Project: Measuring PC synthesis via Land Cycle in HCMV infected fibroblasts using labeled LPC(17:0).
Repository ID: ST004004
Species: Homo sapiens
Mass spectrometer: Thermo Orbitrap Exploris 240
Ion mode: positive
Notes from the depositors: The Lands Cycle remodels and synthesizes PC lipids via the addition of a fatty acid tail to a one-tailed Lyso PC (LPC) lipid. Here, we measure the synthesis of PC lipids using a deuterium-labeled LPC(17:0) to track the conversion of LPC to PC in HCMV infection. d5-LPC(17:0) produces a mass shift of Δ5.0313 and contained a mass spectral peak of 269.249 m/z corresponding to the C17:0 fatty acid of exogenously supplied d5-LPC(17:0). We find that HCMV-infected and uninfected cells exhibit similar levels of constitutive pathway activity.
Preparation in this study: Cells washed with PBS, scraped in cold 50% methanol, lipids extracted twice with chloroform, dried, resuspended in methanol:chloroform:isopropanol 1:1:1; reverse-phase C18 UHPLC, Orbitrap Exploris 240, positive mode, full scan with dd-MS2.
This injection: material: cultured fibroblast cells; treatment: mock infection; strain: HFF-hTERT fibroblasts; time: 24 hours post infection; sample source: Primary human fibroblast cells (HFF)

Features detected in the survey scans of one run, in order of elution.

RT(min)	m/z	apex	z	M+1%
6.31	803.5225	2.3e5	1	47
6.31	773.5296	1.7e5	1	44
6.31	648.4967	1.1e5	1	36
6.31	342.2720	8.4e4	-	-
6.31	337.2738	7.8e4	-	-
6.32	521.4395	5.5e5	1	19
6.32	507.3655	2.8e5	-	-
6.32	814.5587	2.2e5	1	50
6.32	442.3015	1.9e5	-	-
6.32	268.2999	1.8e5	-	-
6.32	636.4930	9.3e4	-	-
6.32	801.6479	8.9e4	-	-
6.32	588.5102	8.4e4	-	-
6.32	471.2141	7.8e4	-	-
6.32	522.4879	7.7e4	-	-
6.33	783.5139	1.4e5	1	53
6.33	778.5598	1.2e5	-	-
6.33	947.4851	1.1e5	1	46
6.33	873.4832	1.0e5	-	-
6.33	713.4956	9.4e4	-	-
6.33	833.5036	7.9e4	-	-
6.34	879.4974	4.1e5	1	52
6.34	840.5717	3.9e5	1	56
6.34	719.5071	3.8e5	1	39
6.34	765.5119	3.1e5	1	35
6.34	609.4684	1.9e5	-	-
6.34	798.6449	1.5e5	-	-
6.34	759.4961	1.3e5	-	-
6.34	259.1691	1.2e5	-	-
6.34	745.5011	1.2e5	-	-
6.34	411.2377	1.1e5	-	-
6.34	823.6037	1.0e5	-	-
6.34	714.5516	8.6e4	1	74
6.34	824.6415	8.2e4	-	-
6.34	399.3470	7.7e4	-	-
6.35	835.5333	7.5e5	1	52
6.35	900.5598	4.1e5	1	58
6.35	701.5398	1.1e5	-	-
6.35	869.5296	9.4e4	-	-
6.35	787.5679	8.9e4	-	-
6.35	812.5809	8.6e4	-	-
6.35	782.5026	7.8e4	-	-
6.36	905.5150	3.0e5	1	48
6.36	799.6416	2.7e5	-	-
6.36	845.5256	2.2e5	1	48
6.36	705.5540	2.1e5	1	38
6.36	936.6532	1.6e5	-	-
6.36	867.5106	8.8e4	-	-
6.37	575.5033	1.1e6	1	43
6.37	608.4651	5.0e5	-	-
6.37	864.5766	2.1e5	1	65
6.37	715.5099	1.4e5	-	-
6.37	492.4271	8.1e4	-	-
6.38	586.5041	1.1e6	1	35
6.38	502.4103	1.0e6	1	32
6.38	634.4806	8.1e5	1	37
6.38	881.5146	7.5e5	1	48
6.38	599.5034	5.2e5	1	31
6.38	780.5391	4.9e5	-	-
6.38	806.5548	4.4e5	-	-
6.38	1090.6678	4.2e5	1	56
6.38	1041.7052	3.4e5	1	47
6.38	506.4203	3.3e5	1	38
6.38	341.2687	2.7e5	-	-
6.38	820.6057	2.2e5	1	53
6.38	903.4968	2.1e5	1	57
6.38	1007.6707	2.1e5	-	-
6.38	544.4568	1.8e5	-	-
6.38	830.6267	1.8e5	1	43
6.38	572.4887	1.7e5	-	-
6.38	1126.8030	1.6e5	-	-
6.38	712.4889	1.4e5	-	-
6.38	623.5035	1.4e5	-	-
6.38	776.5228	1.2e5	-	-
6.38	789.5831	1.1e5	-	-
6.38	550.3523	8.5e4	-	-
6.38	694.5211	7.7e4	-	-
6.38	582.2069	7.5e4	-	-
6.38	546.3597	7.5e4	-	-
6.39	1072.6567	3.5e5	1	59
6.39	772.5182	2.2e5	-	-
6.39	1114.6464	1.7e5	1	70
6.39	1108.6302	1.5e5	1	55
6.39	1125.7979	1.4e5	-	-
6.39	252.2686	1.3e5	-	-
6.39	1071.6596	1.3e5	-	-
6.39	1068.6865	1.0e5	-	-
6.39	937.6573	9.2e4	-	-
6.39	421.3216	9.1e4	-	-
6.39	835.2396	8.2e4	-	-
6.40	766.5601	3.9e5	1	40
6.40	1006.6669	1.7e5	-	-
6.40	373.3678	1.7e5	-	-
6.40	1062.6356	1.2e5	1	78
6.40	508.3688	1.0e5	-	-
6.40	591.4592	9.1e4	-	-
6.41	395.3496	3.3e5	-	-
6.41	313.2738	1.6e5	-	-
6.41	662.5120	1.4e5	-	-
6.41	793.4971	1.2e5	-	-
6.41	1104.6176	8.0e4	-	-
6.41	762.4592	7.8e4	-	-
6.42	771.5135	4.6e5	-	-
6.42	738.5645	3.7e5	1	41
6.42	878.6195	3.5e5	1	47
6.42	768.4763	2.8e5	1	27
6.42	900.6013	2.2e5	1	44
6.42	706.5376	1.6e5	-	-
6.42	750.5351	9.8e4	-	-
6.42	778.4607	8.6e4	-	-
6.42	1003.7776	8.5e4	-	-
6.42	223.0638	7.5e4	-	-
6.43	926.5752	8.0e5	1	58
6.43	931.5304	4.2e5	1	58
6.43	649.5189	1.5e5	-	-
6.43	427.1726	1.3e5	-	-
6.43	688.1992	1.2e5	-	-
6.43	953.5132	1.1e5	1	74
6.43	636.4598	1.1e5	-	-
6.43	425.3390	9.4e4	-	-
6.44	453.3838	1.1e5	-	-
6.44	826.5259	9.6e4	-	-
6.44	998.5040	7.5e4	-	-
6.45	929.5128	7.2e5	1	51
6.45	816.5750	2.5e5	1	47
6.45	923.4982	2.0e5	1	47
6.45	807.5577	1.9e5	-	-
6.45	708.5542	1.7e5	-	-
6.45	369.3518	1.1e5	-	-
6.46	885.5488	1.1e6	1	59
6.46	604.5413	2.5e5	1	45
6.46	986.6692	2.3e5	1	60
6.46	791.5288	2.2e5	1	41
6.46	727.5546	1.1e5	-	-
6.46	755.6146	1.0e5	-	-
6.46	399.3835	9.2e4	-	-
6.47	997.4999	1.3e5	-	-
6.47	991.4836	1.2e5	-	-
6.47	434.3346	1.1e5	-	-
6.48	273.0910	5.0e5	-	-
6.48	415.3782	3.3e5	1	27
6.48	534.4516	2.7e5	1	40
6.48	756.4793	2.2e5	-	-
6.48	466.2586	2.1e5	-	-
6.48	736.5491	1.9e5	-	-
6.48	421.3651	1.8e5	-	-
6.48	578.4989	1.8e5	-	-
6.48	395.2259	1.7e5	-	-
6.48	782.5354	9.5e4	-	-
6.48	786.6000	7.7e4	-	-
6.48	668.4650	7.6e4	-	-
6.49	437.3601	5.0e5	1	21
6.49	819.5126	4.9e5	-	-
6.49	757.5379	3.8e5	1	52
6.49	397.3676	2.6e5	-	-
6.49	640.5874	2.3e5	-	-
6.49	516.4982	1.5e5	-	-
6.49	813.4963	1.5e5	1	59
6.49	887.4998	1.4e5	-	-
6.49	432.4048	1.1e5	-	-
6.50	734.4966	5.3e5	1	50
6.50	876.6689	3.5e5	1	43
6.50	738.5044	2.2e5	-	-
6.50	686.4766	1.5e5	-	-
6.50	762.2194	1.2e5	-	-
6.50	960.7536	1.1e5	-	-
6.50	517.4463	1.1e5	-	-
6.50	698.6296	1.0e5	-	-
6.50	818.4926	8.2e4	-	-
6.50	548.3577	7.8e4	-	-
6.50	542.4257	7.5e4	-	-
6.51	568.4569	8.0e5	1	37
6.51	436.2693	4.6e5	-	-
6.51	824.5795	4.0e5	-	-
6.51	441.2248	3.4e5	-	-
6.51	866.5746	3.2e5	1	55
6.51	433.3313	2.8e5	-	-
6.51	799.5675	2.0e5	-	-
6.51	731.5305	1.9e5	-	-
6.51	467.4933	1.8e5	-	-
6.51	562.4100	1.7e5	-	-
6.51	862.5515	1.7e5	-	-
6.51	650.5114	1.3e5	-	-
6.51	521.3665	1.2e5	-	-
6.51	422.2174	1.1e5	-	-
6.51	852.6100	1.1e5	-	-
6.51	832.6981	1.1e5	-	-
6.51	448.2693	1.0e5	-	-
6.51	550.3524	8.5e4	-	-
6.53	662.4758	8.4e5	1	42
6.53	928.5897	7.5e5	1	54
6.53	1026.6933	7.2e5	1	53
6.53	808.5121	6.1e5	1	57
6.53	1048.6752	5.7e5	1	50
6.53	699.5408	5.2e5	1	36
6.53	750.5049	4.0e5	1	40
6.53	764.5787	2.4e5	-	-
6.53	589.5186	1.8e5	-	-
6.53	757.4823	1.3e5	-	-
6.53	888.5022	9.1e4	-	-
6.53	736.5828	8.6e4	-	-
6.54	794.4921	6.9e5	1	45
6.54	801.5524	4.9e5	-	-
6.54	933.5460	4.1e5	1	64
6.54	684.4572	3.1e5	-	-
6.54	885.6457	2.6e5	1	62
6.54	849.5496	1.4e5	-	-
6.54	464.2641	1.2e5	-	-
6.54	906.2583	9.0e4	-	-
6.54	425.1744	8.0e4	-	-
6.55	871.5315	2.7e5	1	50
6.55	651.5347	2.0e5	-	-
6.55	844.6137	1.9e5	-	-
6.55	788.4750	1.8e5	1	49
6.55	811.4819	1.8e5	1	59
6.55	625.2368	1.7e5	-	-
6.55	431.3520	1.7e5	-	-
6.55	742.4782	1.7e5	-	-
6.55	784.4629	1.5e5	-	-
6.56	741.5512	8.4e5	1	36
6.56	240.2686	4.0e5	-	-
6.56	963.7458	2.8e5	-	-
6.56	830.4938	2.6e5	-	-
6.56	626.2340	1.7e5	-	-
6.56	727.0064	1.5e5	-	-
6.56	783.4973	1.3e5	-	-
6.56	873.5485	1.2e5	-	-
6.56	274.2741	8.9e4	-	-
6.56	521.4560	8.9e4	-	-
6.57	760.5125	5.8e5	-	-
6.57	536.5037	5.0e5	1	35
6.57	463.3779	4.6e5	1	27
6.57	890.5756	4.1e5	1	52
6.57	762.5640	3.6e5	1	37
6.57	445.3675	3.6e5	1	39
6.57	895.5312	2.9e5	1	50
6.57	655.6349	2.7e5	-	-
6.57	490.4615	2.4e5	-	-
6.57	613.5189	2.0e5	-	-
6.57	834.2396	1.6e5	-	-
6.57	843.5946	1.6e5	-	-
6.57	785.4672	1.4e5	-	-
6.57	480.4045	1.2e5	-	-
6.58	1060.6761	1.7e5	-	-
6.58	915.7242	1.6e5	-	-
6.58	727.5741	1.5e5	-	-
6.59	576.4960	1.6e5	-	-
6.60	1038.6945	2.0e5	-	-
6.60	1277.7710	1.6e5	1	86
6.60	1255.7884	1.5e5	-	-
6.60	419.2429	1.2e5	-	-
6.60	520.4205	9.3e4	-	-
6.60	251.1642	9.0e4	-	-
6.60	484.3842	8.6e4	-	-
6.61	601.5191	8.3e5	1	40
6.61	818.5904	5.5e5	1	60
6.61	823.5455	5.1e5	1	38
6.61	834.5274	4.8e5	-	-
6.61	734.5703	3.0e5	-	-
6.61	905.5125	2.6e5	-	-
6.61	288.9218	1.4e5	-	-
6.61	554.5138	1.3e5	-	-
6.61	830.5893	1.2e5	-	-
6.61	806.4950	1.0e5	-	-
6.61	738.6242	9.3e4	-	-
6.62	883.5306	1.1e6	1	55
6.62	714.5047	8.5e5	1	45
6.62	736.4901	6.2e5	1	36
6.62	881.5126	4.3e5	1	57
6.62	469.3651	3.7e5	1	36
6.62	938.6697	2.3e5	1	59
6.62	814.4910	2.1e5	-	-
6.62	842.5895	1.8e5	-	-
6.62	800.5199	1.7e5	-	-
6.62	534.4880	1.1e5	-	-
6.62	875.4988	9.9e4	-	-
6.63	758.4724	1.9e5	-	-
6.64	548.5034	8.0e5	1	34
6.64	782.4945	3.5e5	-	-
6.64	484.2691	2.9e5	-	-
6.64	906.5163	1.7e5	-	-
6.64	479.3196	1.5e5	-	-
6.64	400.1812	1.5e5	-	-
6.64	722.5683	1.1e5	-	-
6.64	569.3667	1.1e5	-	-
6.65	715.5742	1.2e6	1	36
6.65	820.5077	7.1e5	-	-
6.65	710.4729	5.8e5	1	47
6.65	767.5405	5.2e5	-	-
6.65	670.5978	4.2e5	1	48
6.65	764.5202	4.1e5	-	-
6.65	776.5204	3.9e5	1	49
6.65	594.4855	3.9e5	-	-
6.65	916.5910	2.6e5	-	-
6.65	425.3625	2.3e5	-	-
6.65	835.5316	2.2e5	-	-
6.65	837.4968	2.0e5	1	51
6.65	377.2151	1.7e5	-	-
6.65	770.4957	1.7e5	-	-
6.65	676.5269	1.7e5	-	-
6.65	888.4964	1.6e5	-	-
6.65	810.4786	1.6e5	-	-
6.65	617.5138	1.6e5	-	-
6.65	483.2713	1.5e5	-	-
6.65	734.4724	1.5e5	-	-
6.65	460.3057	1.5e5	-	-
6.65	591.4592	1.4e5	-	-
6.65	921.5463	1.3e5	-	-
6.65	882.4789	1.2e5	-	-
6.65	788.5204	9.4e4	-	-
6.66	738.5482	7.2e5	1	39
6.66	712.4916	5.2e5	1	43
6.66	512.5034	3.6e5	1	30
6.66	698.5560	2.9e5	-	-
6.66	748.5123	2.4e5	1	50
6.66	502.3526	2.2e5	-	-
6.66	700.2534	1.4e5	-	-
6.66	789.5244	1.0e5	-	-
6.66	815.5988	9.1e4	-	-
6.66	786.5616	8.9e4	-	-
6.67	1209.7835	3.3e5	-	-
6.67	871.6981	1.5e5	-	-
6.67	419.2623	1.3e5	-	-
6.67	737.5547	1.1e5	-	-
6.67	572.4362	1.0e5	-	-
6.68	931.5279	5.2e5	-	-
6.68	821.5105	3.3e5	-	-
6.68	743.5668	1.8e5	-	-
6.69	907.5291	4.1e5	-	-
6.69	734.5475	3.1e5	-	-
6.69	775.5699	2.9e5	-	-
6.70	751.5674	1.1e6	-	-
6.70	418.2588	3.9e5	-	-
6.70	784.5837	3.5e5	-	-
6.70	568.3629	1.9e5	-	-
6.70	760.5847	1.7e5	-	-
6.70	437.2727	1.6e5	-	-
6.71	809.5733	6.4e5	-	-
6.71	864.6409	4.2e5	-	-
6.72	341.0178	6.1e5	-	-
6.72	964.6839	5.4e5	-	-
6.73	1235.7993	1.0e6	1	64
6.73	787.5277	9.0e5	-	-
6.73	361.0256	5.7e5	-	-
6.73	826.5948	5.0e5	-	-
6.74	1428.1252	1.1e6	1	120
6.74	743.5860	7.2e5	-	-
6.74	1168.8300	5.9e5	-	-
6.74	766.5611	5.8e5	-	-
6.75	1076.8410	1.1e6	2	145
6.75	610.1837	1.1e6	-	-
6.75	1065.8498	1.0e6	2	120
6.75	531.4073	1.0e6	-	-
6.75	834.5857	7.1e5	-	-
6.75	1459.1196	4.8e5	-	-
6.75	771.6191	4.6e5	-	-
6.75	828.6090	4.4e5	-	-
6.77	723.0489	1.2e6	-	-
6.77	1590.1273	6.7e5	1	116
6.77	1613.1167	5.7e5	-	-
6.77	988.6856	5.5e5	-	-
6.78	686.2011	7.4e5	-	-
6.78	932.5317	5.3e5	-	-
6.78	786.5263	5.1e5	-	-
6.78	661.5284	4.2e5	-	-
6.80	760.4881	6.0e5	-	-
6.81	1052.7089	9.4e5	-	-
6.81	484.2692	3.3e5	-	-
6.82	682.5608	8.3e5	-	-
6.82	727.0380	6.0e5	-	-
6.82	573.4913	2.6e5	-	-
6.83	691.5469	5.0e5	-	-
6.83	798.5623	3.7e5	-	-
6.84	802.5358	9.4e5	-	-
6.84	918.6073	8.8e5	-	-
6.84	616.5404	6.6e5	-	-
6.84	854.5699	6.3e5	-	-
6.84	717.5275	3.6e5	-	-
6.85	785.5128	1.1e6	-	-
6.85	806.4910	5.9e5	-	-
6.85	897.5457	5.8e5	-	-
6.85	653.5509	4.7e5	-	-
6.85	875.5650	4.7e5	-	-
6.85	727.5399	3.6e5	-	-
6.85	790.4896	3.0e5	-	-
6.86	447.3467	1.2e6	-	-
6.86	796.5076	1.2e6	1	57
6.86	739.5096	9.9e5	-	-
6.86	664.4916	9.5e5	-	-
6.86	1412.0689	7.6e5	1	110
6.86	1283.7962	7.1e5	1	55
6.86	831.5722	6.5e5	-	-
6.86	572.4885	6.4e5	-	-
6.86	750.5061	5.0e5	-	-
6.86	767.5388	4.9e5	-	-
6.86	688.4910	4.6e5	-	-
6.86	761.2196	3.7e5	-	-
6.86	1436.0657	3.6e5	-	-
6.87	548.4672	9.7e5	-	-
6.87	735.5733	9.2e5	-	-
